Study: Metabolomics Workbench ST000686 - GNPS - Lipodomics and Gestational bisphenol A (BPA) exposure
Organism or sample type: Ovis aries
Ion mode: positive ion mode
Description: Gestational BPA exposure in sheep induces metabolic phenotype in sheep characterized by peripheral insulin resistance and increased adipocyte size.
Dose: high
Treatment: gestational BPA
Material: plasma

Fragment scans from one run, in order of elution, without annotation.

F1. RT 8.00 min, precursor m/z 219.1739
[54.9879,6];[71.9529,4];[98.9751,100];[116.9867,5];[119.0848,3];[133.1008,3];[158.9954,5];[159.0320,30];
[161.0928,2];[161.1313,6];[173.0952,2];[177.0417,6];[203.1428,11];[219.1733,50]

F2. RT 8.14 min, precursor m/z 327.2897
[57.0716,8];[98.9835,18];[121.0276,9];[149.0219,33];[152.0608,17];[153.0683,11];[174.9921,28];[215.0248,23];
[228.0937,14];[233.0360,12];[250.9988,22];[251.0496,15];[309.2439,8];[327.2883,100]

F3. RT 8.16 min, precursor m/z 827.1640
[184.0723,100];[618.6121,2];[640.5961,36];[644.6105,3];[764.5908,30];[767.6027,2];[768.5560,2];[768.6068,4];
[797.6257,4];[798.1309,2];[809.6884,6];[823.6614,11];[825.0139,3];[827.1617,47]

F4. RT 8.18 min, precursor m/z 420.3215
[162.9451,17];[180.9547,5];[222.0170,4];[240.0278,3];[256.9641,3];[264.2676,9];[281.0143,4];[310.9614,4];
[313.0055,4];[325.0363,7];[403.1469,3];[411.3142,20];[411.8166,10];[420.3186,100]

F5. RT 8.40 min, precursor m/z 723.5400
[283.2873,1];[355.1880,8];[369.3530,1];[370.3595,1];[495.2663,5];[551.3269,3];[603.5442,1];[607.3954,1];
[663.4572,14];[664.4733,2];[664.5186,2];[706.4829,2];[723.5352,100]

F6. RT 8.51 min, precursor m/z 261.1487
[98.9747,100];[99.9782,33];[116.9860,6];[140.0026,27];[140.9664,8];[141.0051,34];[141.0388,8];[158.9958,10];
[159.0322,37];[159.9996,12];[160.0364,38];[178.0489,8];[200.9711,9];[201.0606,23]

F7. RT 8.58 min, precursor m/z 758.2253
[147.0647,2];[184.0724,5];[221.0837,3];[281.0510,16];[295.1033,1];[299.0621,3];[326.9666,1];[341.0183,7];
[355.0701,6];[359.0283,2];[415.0371,6];[429.0898,9];[503.1088,14];[758.2255,100]

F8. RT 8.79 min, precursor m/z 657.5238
[271.1648,3];[289.1753,4];[309.0453,2];[370.3047,2];[383.3174,5];[384.3182,7];[412.3510,2];[439.3769,2];
[440.3824,4];[552.5074,5];[580.3408,2];[580.5410,3];[622.5859,3];[657.5245,100]

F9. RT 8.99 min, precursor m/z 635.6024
[265.2540,1];[266.2832,5];[267.2851,4];[268.2996,3];[269.3015,1];[284.2864,1];[557.5683,1];[575.5635,1];
[577.5182,4];[599.4993,2];[617.6413,10];[618.4281,2];[618.4570,1];[635.5978,100]

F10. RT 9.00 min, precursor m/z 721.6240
[59.0622,7];[397.2742,100];[451.2184,7];[580.5427,13]

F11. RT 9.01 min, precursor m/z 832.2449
[184.0722,2];[221.0836,5];[281.0507,8];[295.1009,1];[299.0619,2];[341.0156,2];[355.0692,26];[415.0372,3];
[429.0889,4];[503.1059,4];[577.1275,2];[649.5157,2];[773.5106,3];[832.2418,100]

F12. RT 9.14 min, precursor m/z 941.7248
[184.0724,18];[685.5641,4];[856.5884,1];[881.5497,1];[881.5899,1];[941.7251,100]
